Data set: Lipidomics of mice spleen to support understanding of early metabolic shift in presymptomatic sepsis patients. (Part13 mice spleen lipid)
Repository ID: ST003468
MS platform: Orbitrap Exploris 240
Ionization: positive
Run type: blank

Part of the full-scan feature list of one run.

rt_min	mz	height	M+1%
0.64	491.795	1.6e5	-
0.64	430.961	1.6e5	79
0.64	517.356	1.4e5	-
0.64	513.322	1.4e5	-
0.64	498.322	1.4e5	-
0.64	200.165	1.4e5	-
0.64	747.480	1.4e5	-
0.65	384.296	1.6e6	26
0.65	667.950	7.5e5	74
0.65	207.159	3.6e5	-
0.65	214.180	2.2e5	-
0.65	540.359	2.0e5	67
0.65	581.380	1.7e5	-
0.65	460.646	1.6e5	-
0.65	440.358	1.6e5	-
0.65	337.222	1.5e5	-
0.65	412.291	1.5e5	-
0.65	354.248	1.5e5	-
0.65	217.078	1.4e5	-
0.66	724.966	1.4e6	76
0.66	442.337	1.0e6	25
0.66	484.315	5.0e5	-
0.66	358.222	3.6e5	20
0.66	357.716	3.5e5	-
0.66	304.264	2.2e5	-
0.66	425.311	2.1e5	-
0.66	468.389	1.8e5	-
0.66	702.953	1.8e5	-
0.66	304.300	1.7e5	-
0.66	468.971	1.7e5	-
0.66	230.211	1.7e5	-
0.66	215.083	1.6e5	-
0.66	264.232	1.5e5	-
0.66	354.285	1.5e5	-
0.68	483.646	1.0e6	8
0.68	344.208	4.8e5	20
0.68	712.412	2.0e5	-
0.68	438.417	1.9e5	-
0.68	804.491	1.9e5	43
0.68	334.479	1.6e5	-
0.68	438.379	1.5e5	-
0.68	500.379	1.4e5	-
0.68	832.506	1.4e5	-
0.69	628.195	1.8e5	-
0.70	228.196	2.2e6	-
0.70	250.178	9.6e5	-
0.70	219.712	6.9e5	22
0.70	996.601	5.5e5	-
0.70	211.169	3.3e5	-
0.70	282.905	2.3e5	-
0.71	261.110	2.7e5	-
0.71	281.051	2.0e5	-
0.71	232.928	1.4e5	-
0.73	486.266	2.2e6	-
0.74	441.208	2.0e6	-
0.74	279.123	1.8e6	-
0.74	277.107	1.6e6	-
0.74	461.294	1.4e6	-
0.74	928.504	8.6e5	-
0.75	227.448	1.7e6	-
0.75	475.267	1.4e6	-
0.75	500.302	1.3e6	-
0.75	498.804	1.1e6	-
0.75	708.323	9.9e5	-
0.76	483.249	1.7e6	-
0.76	227.452	1.3e6	-
0.76	735.357	1.3e6	-
0.77	447.257	9.5e5	-
0.77	325.026	9.3e5	-
0.79	724.966	8.7e5	-
0.79	272.259	5.0e5	-
0.81	429.227	6.4e5	-
0.81	578.040	5.2e5	-
0.82	219.187	4.1e5	-
0.82	540.029	3.6e5	-
0.82	413.073	2.5e5	-
0.82	702.213	2.5e5	-
0.83	355.070	1.5e6	31
0.83	288.290	1.1e6	18
0.83	317.130	4.8e5	-
0.83	436.149	2.4e5	-
0.84	214.253	5.1e5	-
0.84	670.242	1.5e5	-
0.85	253.180	2.5e5	-
0.85	203.143	1.7e5	-
0.85	499.314	1.5e5	-
0.86	209.096	1.8e5	-
0.87	304.300	7.0e5	20
0.87	640.895	4.1e5	53
0.87	437.374	2.3e5	-
0.87	442.258	2.0e5	-
0.87	892.542	1.9e5	-
0.88	297.082	1.8e6	-
0.88	225.043	9.1e5	-
0.88	224.063	6.7e5	8
0.88	414.228	6.3e5	-
0.88	567.364	5.3e5	35
0.88	337.075	5.0e5	22
0.88	298.082	3.5e5	-
0.88	263.128	3.0e5	16
